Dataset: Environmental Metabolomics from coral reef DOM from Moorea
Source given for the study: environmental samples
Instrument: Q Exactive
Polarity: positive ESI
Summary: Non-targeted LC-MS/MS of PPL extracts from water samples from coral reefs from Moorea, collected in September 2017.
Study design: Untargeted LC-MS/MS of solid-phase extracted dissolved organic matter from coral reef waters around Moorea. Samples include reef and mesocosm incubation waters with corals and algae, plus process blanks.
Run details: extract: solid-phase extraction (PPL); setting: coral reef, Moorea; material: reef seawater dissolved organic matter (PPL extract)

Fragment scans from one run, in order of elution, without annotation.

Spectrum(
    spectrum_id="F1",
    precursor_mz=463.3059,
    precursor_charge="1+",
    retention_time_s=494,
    mz_values=np.array([81.0702, 93.0701, 95.0857, 105.0701, 107.0857, 119.0858, 131.0856, 145.1014, 281.1904, 327.1962, 363.2697, 367.2635, 381.2801, 385.2747, 391.2640, 397.2747, 409.2750, 427.2852]),
    intensity_values=np.array([47, 35, 68, 40, 48, 40, 36, 35, 51, 36, 48, 45, 71, 64, 60, 36, 100, 96])
)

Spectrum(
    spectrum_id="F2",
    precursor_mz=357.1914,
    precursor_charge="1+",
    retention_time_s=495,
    mz_values=np.array([111.0079, 139.0028, 157.0135, 175.0241, 211.0606, 213.0758, 267.1230]),
    intensity_values=np.array([7, 73, 100, 9, 26, 7, 15])
)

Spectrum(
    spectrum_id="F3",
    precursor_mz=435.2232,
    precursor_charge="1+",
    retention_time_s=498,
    mz_values=np.array([113.0235, 115.0755, 129.0184, 139.0027, 157.0134, 185.0811, 211.0604, 285.1333, 357.1914]),
    intensity_values=np.array([6, 100, 15, 10, 26, 6, 7, 12, 9])
)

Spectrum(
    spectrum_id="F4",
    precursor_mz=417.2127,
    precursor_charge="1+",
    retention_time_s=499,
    mz_values=np.array([111.0077, 113.0237, 115.0756, 129.0184, 139.0028, 157.0135, 175.0238, 211.0605, 213.0757, 229.0710, 246.9254, 267.1226, 283.1180, 285.1337, 357.1917, 399.2055]),
    intensity_values=np.array([4, 6, 43, 10, 50, 100, 5, 40, 5, 9, 3, 12, 10, 7, 36, 6])
)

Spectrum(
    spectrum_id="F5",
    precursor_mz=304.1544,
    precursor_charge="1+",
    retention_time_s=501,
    mz_values=np.array([147.0442, 149.0599, 173.0600, 223.1121, 241.1226, 269.1173, 287.1278, 304.1556]),
    intensity_values=np.array([100, 10, 4, 49, 54, 21, 69, 3])
)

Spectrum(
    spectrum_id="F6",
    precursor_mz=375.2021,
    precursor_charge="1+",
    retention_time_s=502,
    mz_values=np.array([111.0079, 139.0028, 157.0135, 175.0241, 211.0605, 213.0760, 285.1330]),
    intensity_values=np.array([3, 56, 100, 9, 5, 13, 4])
)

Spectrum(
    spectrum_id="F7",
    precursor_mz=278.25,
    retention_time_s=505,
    mz_values=np.array([135.0807, 163.1119, 233.1904, 278.2487]),
    intensity_values=np.array([4, 4, 100, 57])
)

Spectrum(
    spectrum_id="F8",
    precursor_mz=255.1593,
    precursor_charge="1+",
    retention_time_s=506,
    mz_values=np.array([95.0856, 109.1013, 111.0805, 125.0962, 135.0806, 137.0963, 139.0755, 149.1327, 151.1483, 167.1433, 191.1433, 193.1589, 195.1382, 255.1594]),
    intensity_values=np.array([5, 17, 3, 4, 4, 7, 13, 13, 12, 9, 4, 4, 100, 9])
)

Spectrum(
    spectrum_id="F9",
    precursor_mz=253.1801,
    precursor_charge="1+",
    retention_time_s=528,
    mz_values=np.array([81.0701, 85.0651, 93.0701, 95.0857, 107.0857, 109.1014, 119.0857, 121.1014, 133.1014, 147.1170, 159.1172, 173.1328, 175.1485, 177.1279, 179.1070, 199.1484, 217.1592, 235.1697]),
    intensity_values=np.array([16, 32, 17, 24, 27, 16, 34, 37, 41, 22, 33, 19, 37, 17, 18, 26, 100, 63])
)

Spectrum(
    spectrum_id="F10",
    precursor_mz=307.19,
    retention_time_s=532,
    mz_values=np.array([95.0858, 107.0858, 109.1014, 119.0859, 121.0649, 121.1016, 123.0804, 133.1012, 135.0805, 145.1014, 159.1174, 229.1233, 245.1900, 271.1687, 275.1637, 289.1440, 289.1798, 307.1880]),
    intensity_values=np.array([2, 2, 2, 2, 2, 2, 2, 2, 2, 2, 2, 2, 10, 2, 2, 2, 3, 100])
)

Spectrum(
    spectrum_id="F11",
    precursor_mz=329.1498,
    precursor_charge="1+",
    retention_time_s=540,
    mz_values=np.array([132.0446, 150.0553, 164.0709, 251.0819, 283.1077, 297.1228, 311.2558]),
    intensity_values=np.array([100, 3, 3, 23, 13, 7, 4])
)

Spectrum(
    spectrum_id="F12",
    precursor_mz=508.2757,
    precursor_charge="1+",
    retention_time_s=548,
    mz_values=np.array([101.0599, 115.0755, 129.0184, 157.0137, 285.1334]),
    intensity_values=np.array([100, 58, 4, 9, 11])
)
